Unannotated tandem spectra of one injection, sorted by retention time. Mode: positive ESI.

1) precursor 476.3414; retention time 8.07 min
121.106	14
146.096	14
173.094	14
263.161	15
271.149	16
328.683	15
333.218	17
342.318	16
343.195	100
344.195	24
366.320	16
376.237	20
473.328	17
473.413	20

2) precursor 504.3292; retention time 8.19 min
151.072	21
163.108	25
179.071	32
197.080	31
236.126	52
249.105	25
375.218	25
392.196	54
444.307	100
445.312	19
446.275	26
502.311	28
502.391	20
504.325	88

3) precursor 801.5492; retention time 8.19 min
226.949	13
376.314	10
384.013	11
403.231	11
403.278	20
403.313	21
404.279	13
406.378	11
416.036	10
421.254	100
422.256	35
449.274	10
553.264	12
554.252	10

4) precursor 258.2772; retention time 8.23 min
121.081	43
131.034	100
135.080	36
145.099	34
149.087	39
161.131	45
163.027	46
164.986	52
165.983	42
171.096	42
183.001	46
187.024	42
201.025	46
208.955	36

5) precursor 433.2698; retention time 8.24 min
134.978	44
135.040	49
176.004	56
212.140	47
235.198	54
277.060	44
282.068	45
288.688	51
323.088	46
334.892	57
339.292	100
345.205	46
353.272	47
431.348	69

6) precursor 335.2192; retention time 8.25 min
97.058	46
109.099	51
110.973	53
125.015	47
137.102	51
149.021	52
153.020	52
219.016	51
223.088	100
224.129	90
225.171	48
272.175	47
300.994	47
333.190	62

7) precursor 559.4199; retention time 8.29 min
139.113	10
158.963	9
165.099	10
165.127	9
229.166	10
406.654	10
415.881	9
501.326	16
502.335	10
525.338	10
557.374	10
557.416	11
557.424	15
559.417	100

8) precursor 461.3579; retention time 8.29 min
101.938	43
165.102	44
191.099	50
221.130	43
249.182	42
264.296	48
274.030	38
305.169	42
306.325	50
330.221	40
335.256	40
347.305	55
349.259	66
459.337	100

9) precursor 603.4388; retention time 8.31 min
215.133	11
277.133	11
292.158	12
306.278	15
322.233	12
323.238	11
340.095	13
351.233	11
409.273	17
521.394	18
539.400	11
543.364	25
601.418	12
603.439	100

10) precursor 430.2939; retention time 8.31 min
167.041	32
174.101	40
179.169	31
244.084	51
258.166	31
294.166	35
303.063	32
329.238	34
345.205	49
374.255	33
387.283	37
427.333	100
428.343	58
430.292	99

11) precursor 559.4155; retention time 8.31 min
114.092	10
186.989	10
197.024	10
270.320	11
291.226	19
305.208	14
306.272	14
307.291	11
330.048	10
501.329	10
556.415	10
557.324	11
557.412	12
559.419	100

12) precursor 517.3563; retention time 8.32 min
195.064	9
202.117	10
213.079	13
225.072	10
248.125	13
266.138	19
340.209	9
345.235	10
404.202	23
405.239	10
456.301	18
515.263	12
515.389	100
517.351	18

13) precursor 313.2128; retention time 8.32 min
109.100	53
117.046	48
143.123	43
158.019	49
204.104	52
206.074	43
208.101	49
213.078	46
219.090	84
221.104	43
223.100	52
227.086	44
235.105	100
250.103	48

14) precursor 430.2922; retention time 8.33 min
123.049	25
149.024	25
168.066	25
181.086	28
190.014	25
209.079	30
318.162	100
335.140	26
345.207	35
369.270	25
389.265	26
413.246	25
428.342	62
430.290	76

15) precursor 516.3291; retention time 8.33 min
166.075	11
175.108	15
193.056	11
213.075	24
248.128	36
249.132	14
266.142	24
344.184	22
345.210	14
404.200	29
456.313	34
457.313	15
458.314	14
516.326	100

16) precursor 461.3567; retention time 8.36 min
161.134	47
175.110	68
191.050	50
248.149	48
334.280	49
351.221	71
351.296	50
383.252	48
415.289	52
431.315	50
441.335	54
443.346	84
459.341	100
461.354	90

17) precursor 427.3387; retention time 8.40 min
121.095	8
124.123	8
145.995	8
148.110	12
149.089	8
158.959	8
176.111	23
204.099	26
209.030	8
215.125	9
262.104	8
282.125	8
318.165	36
427.335	100

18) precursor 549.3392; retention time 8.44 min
225.072	11
276.159	15
377.192	23
378.196	13
378.225	18
437.213	23
438.215	15
489.318	56
490.318	10
546.383	13
547.323	11
547.384	17
547.434	12
549.338	100

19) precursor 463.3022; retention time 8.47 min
125.018	21
134.096	11
232.130	15
290.166	12
306.206	17
307.120	12
351.176	37
352.178	19
372.228	12
443.350	18
461.245	12
461.286	17
461.347	30
463.298	100

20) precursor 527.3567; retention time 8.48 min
105.863	23
119.082	28
134.022	24
161.057	36
179.066	70
193.081	36
197.076	31
207.064	60
225.073	100
323.736	23
377.233	24
524.585	25
525.347	30
525.376	47

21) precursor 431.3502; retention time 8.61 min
123.041	29
154.969	32
158.956	30
159.969	33
164.923	32
221.054	34
235.135	31
369.240	33
369.297	31
373.197	29
375.188	29
375.329	38
429.328	68
431.347	100

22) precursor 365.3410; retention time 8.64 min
90.980	41
109.101	100
114.088	29
139.130	27
177.115	27
191.107	27
193.082	31
256.247	27
266.281	27
269.130	30
300.888	28
305.243	37
306.249	28
363.207	27

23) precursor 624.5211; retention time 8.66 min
181.161	17
283.191	45
313.162	13
320.146	12
332.286	20
340.171	10
354.235	12
511.329	14
563.350	12
621.418	12
621.937	11
622.390	12
622.511	13
624.518	100

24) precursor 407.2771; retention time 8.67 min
99.053	30
136.118	30
137.130	32
179.102	31
235.083	29
252.262	29
295.147	100
299.257	38
305.188	29
321.334	31
347.257	31
358.225	30
405.254	44
407.274	34

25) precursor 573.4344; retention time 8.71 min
193.079	24
245.133	17
251.094	27
289.081	17
351.211	17
404.226	17
405.287	16
431.365	16
513.319	23
543.397	16
559.173	16
571.360	29
571.409	29
573.430	100

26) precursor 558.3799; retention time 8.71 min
129.089	24
262.185	26
284.131	29
288.046	27
292.128	29
297.184	28
305.166	27
307.158	25
329.274	25
353.234	44
375.325	34
446.247	46
489.112	24
558.375	100

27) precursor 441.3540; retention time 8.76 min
107.085	7
111.120	10
137.125	7
152.155	9
160.112	7
165.168	7
182.125	8
191.173	9
193.049	10
203.119	7
309.213	7
346.238	8
379.215	7
441.351	100

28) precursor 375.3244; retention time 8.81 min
107.857	50
136.115	50
151.150	43
163.105	50
189.115	43
196.845	55
203.101	47
233.082	49
235.128	47
261.151	44
315.099	59
320.335	54
341.274	51
373.220	100

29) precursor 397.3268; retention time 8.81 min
93.069	15
137.058	17
139.113	16
151.106	14
151.147	19
167.140	15
187.152	15
224.100	15
252.273	13
260.990	14
309.997	18
320.146	15
335.187	14
397.325	100

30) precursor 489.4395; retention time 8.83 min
218.043	37
223.056	45
265.063	50
315.158	54
315.234	39
377.198	55
399.323	43
417.218	42
419.172	42
431.347	70
455.333	41
487.327	47
487.372	69
489.432	100

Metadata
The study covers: Acropora, Porites
Acquired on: maXis
Preparation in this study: Tissue discs extracted in 70% methanol/30% water; Bruker maXis qTOF, water-acetonitrile gradient with 0.1% formic acid, 0.5 ml/min, positive mode data-dependent MS/MS.
Transect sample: A
Setting: Millennium island
Method: maXis qTOF positive mode
Extract: 70% methanol
Material: coral or algae tissue disc
Title: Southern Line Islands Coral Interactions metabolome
